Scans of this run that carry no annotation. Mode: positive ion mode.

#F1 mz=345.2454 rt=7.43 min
92.052 (87), 115.892 (100), 116.991 (51), 158.175 (69), 167.109 (84), 194.986 (91), 200.908 (76), 227.899 (82), 265.902 (87), 289.218 (73), 298.274 (93), 299.196 (62), 299.241 (67), 311.205 (22), 341.074 (38), 343.032 (73)

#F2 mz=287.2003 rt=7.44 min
113.121 (15), 211.129 (20), 219.130 (16), 225.226 (14), 226.228 (18), 243.225 (16), 243.747 (16), 244.233 (44), 245.191 (12), 245.228 (14), 262.238 (14), 285.333 (13), 287.196 (100)

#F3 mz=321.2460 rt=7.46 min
97.910 (70), 127.983 (52), 140.841 (63), 143.070 (63), 161.146 (48), 192.786 (62), 225.212 (56), 231.216 (99), 243.940 (46), 251.048 (48), 262.203 (61), 277.217 (99), 278.230 (72), 284.936 (62), 289.723 (59), 302.217 (51), 317.200 (55), 319.220 (100)

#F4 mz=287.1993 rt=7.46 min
103.055 (17), 109.106 (20), 147.114 (26), 183.114 (16), 185.906 (18), 218.966 (17), 220.210 (20), 223.206 (18), 226.219 (30), 230.763 (21), 233.078 (21), 243.225 (25), 244.235 (100), 258.280 (24), 261.253 (14), 262.255 (24), 268.232 (20), 269.244 (26)

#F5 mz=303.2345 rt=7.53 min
239.207 (98), 243.222 (64), 257.183 (75), 261.240 (64), 269.210 (51), 300.799 (60), 301.134 (100), 301.179 (67), 301.328 (56)

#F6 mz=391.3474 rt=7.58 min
107.950 (16), 133.088 (28), 135.057 (13), 151.092 (18), 156.179 (14), 177.114 (18), 195.121 (24), 301.220 (10), 321.241 (17), 325.215 (17), 325.266 (18), 326.220 (16), 327.224 (15), 343.220 (13), 346.191 (11), 372.195 (12), 389.262 (24), 391.344 (100)

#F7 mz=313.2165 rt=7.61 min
107.086 (100), 123.112 (75), 123.848 (64), 125.107 (100), 146.969 (61), 167.140 (25), 175.040 (73), 175.148 (52), 231.215 (73), 234.233 (59), 245.072 (77), 249.296 (59), 252.231 (46), 253.231 (75), 267.231 (52), 295.287 (50)

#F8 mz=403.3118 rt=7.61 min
129.086 (9), 130.094 (9), 130.999 (12), 171.137 (100), 172.135 (7), 231.097 (9), 275.272 (10), 279.804 (7), 292.143 (10), 325.196 (8), 325.271 (7), 335.261 (7), 347.247 (9), 358.304 (11), 401.219 (7), 401.292 (6)

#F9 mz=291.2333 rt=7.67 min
113.112 (25), 120.090 (23), 123.116 (23), 148.850 (23), 151.151 (24), 158.967 (28), 191.180 (12), 220.071 (26), 249.105 (28), 272.157 (24), 273.255 (27), 289.142 (23), 289.204 (22), 289.251 (17), 291.232 (100)

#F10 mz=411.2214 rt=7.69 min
142.936 (78), 192.199 (71), 239.096 (100), 255.176 (71), 278.212 (76), 279.209 (65), 283.046 (78), 296.266 (93), 301.210 (98), 326.173 (69), 329.156 (65), 331.160 (58), 347.251 (64), 350.843 (71), 351.227 (73), 366.991 (80), 390.233 (67), 408.343 (98)

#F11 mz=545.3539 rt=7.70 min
97.062 (32), 123.039 (22), 177.087 (23), 218.126 (24), 243.169 (26), 245.094 (29), 249.095 (22), 277.194 (26), 304.202 (25), 307.222 (26), 359.254 (26), 411.211 (34), 449.375 (23), 479.198 (21), 483.058 (22), 543.383 (28), 543.499 (23), 545.349 (100)

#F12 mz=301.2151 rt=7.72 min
124.829 (11), 154.124 (14), 167.928 (9), 180.149 (15), 219.029 (8), 238.225 (10), 257.252 (15), 258.253 (26), 260.253 (11), 262.141 (13), 293.055 (13), 298.941 (14), 299.157 (16), 299.199 (24), 301.211 (100)

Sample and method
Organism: Homo sapiens
MS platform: maXis
Preparation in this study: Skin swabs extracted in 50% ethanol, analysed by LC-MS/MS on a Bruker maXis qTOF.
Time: day 4
Material: facial skin swab
Data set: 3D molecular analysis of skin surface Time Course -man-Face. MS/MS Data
